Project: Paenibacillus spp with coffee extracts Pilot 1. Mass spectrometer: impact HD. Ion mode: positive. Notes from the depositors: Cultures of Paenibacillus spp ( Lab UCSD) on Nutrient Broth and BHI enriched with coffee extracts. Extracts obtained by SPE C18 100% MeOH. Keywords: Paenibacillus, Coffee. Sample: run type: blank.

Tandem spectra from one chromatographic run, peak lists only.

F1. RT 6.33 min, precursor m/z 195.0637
MAIN PEAKS: m/z 195.063 138.035 123.009 110.035
OTHER PEAKS: m/z 154.045 139.039 124.079 109.004 83.020 81.004 68.999

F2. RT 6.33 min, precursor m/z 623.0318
MAIN PEAKS: m/z 623.031 558.015 541.006 540.003 477.985 475.988 455.981 415.963 413.971 393.962 331.941
OTHER PEAKS: m/z 620.443 457.978 373.956 353.944 351.949 333.940 290.911 289.928 287.932 269.920 228.962

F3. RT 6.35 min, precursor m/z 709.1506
MAIN PEAKS: m/z 709.150
OTHER PEAKS: m/z 707.494 707.173 705.512 693.136 670.958 431.082 392.978 357.061 356.063 355.059 311.284 309.268 299.048 284.994 266.881 228.963 223.041 188.944 186.969 184.863 104.955

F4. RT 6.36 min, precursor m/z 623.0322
MAIN PEAKS: m/z 623.032 558.014 540.003 477.984 475.988 455.982 415.966 413.970 393.961 351.951 331.943
OTHER PEAKS: m/z 559.018 541.007 478.984 457.980 373.956 353.944 329.945 289.927 287.932 269.920 228.963

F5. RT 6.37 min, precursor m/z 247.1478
MAIN PEAKS: m/z 148.057 124.053 107.024
OTHER PEAKS: m/z 189.090 165.086 154.045 125.056 121.049 120.049 82.904

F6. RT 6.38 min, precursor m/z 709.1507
MAIN PEAKS: m/z 709.149 707.491
OTHER PEAKS: m/z 707.163 706.519 706.465 705.520 671.457 670.957 670.451 669.456 357.060 311.283 309.268 301.044 286.993 268.980 266.874 254.963 228.963 214.948 186.969 184.860

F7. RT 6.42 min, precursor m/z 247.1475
MAIN PEAKS: m/z 148.058 124.053 120.046 107.024
OTHER PEAKS: m/z 184.863 165.087 154.048 149.059 125.058 83.020 82.905 80.905

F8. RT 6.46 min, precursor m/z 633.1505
MAIN PEAKS: m/z 633.150
OTHER PEAKS: m/z 631.473 373.083 371.090 361.013 360.015 359.014 358.058 357.057 356.061 355.058 301.044 300.046 299.048 286.990 285.995 284.996 227.020 226.025 225.037 224.043 223.042

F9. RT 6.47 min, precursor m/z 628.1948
MAIN PEAKS: m/z 371.091 359.017 357.056 356.060 355.059 300.048 299.047 285.994 284.994 225.023 224.043 223.042
OTHER PEAKS: m/z 429.082 360.018 303.006 301.045 286.992 281.035 266.982 226.022 167.028 73.004

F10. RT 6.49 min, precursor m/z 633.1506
MAIN PEAKS: m/z 633.150
OTHER PEAKS: m/z 373.088 361.015 360.017 359.019 358.057 357.057 356.060 355.058 301.046 300.049 299.047 286.992 285.993 284.995 227.020 226.023 225.037 224.043 223.042 167.028 73.003

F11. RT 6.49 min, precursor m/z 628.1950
MAIN PEAKS: m/z 371.091 359.018 357.057 356.060 355.059 300.049 299.047 285.994 284.994 281.035 225.023 224.044 223.043 167.028
OTHER PEAKS: m/z 429.082 373.076 360.019 303.006 301.045 286.993 266.982 73.003

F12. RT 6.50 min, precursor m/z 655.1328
MAIN PEAKS: m/z 655.132 616.140 615.140 543.116 542.118 541.118 469.095 468.098 467.097 285.022 210.997 136.969
OTHER PEAKS: m/z 617.139 544.115 470.094 433.067 393.075 359.045 355.057 286.021 212.996 211.997
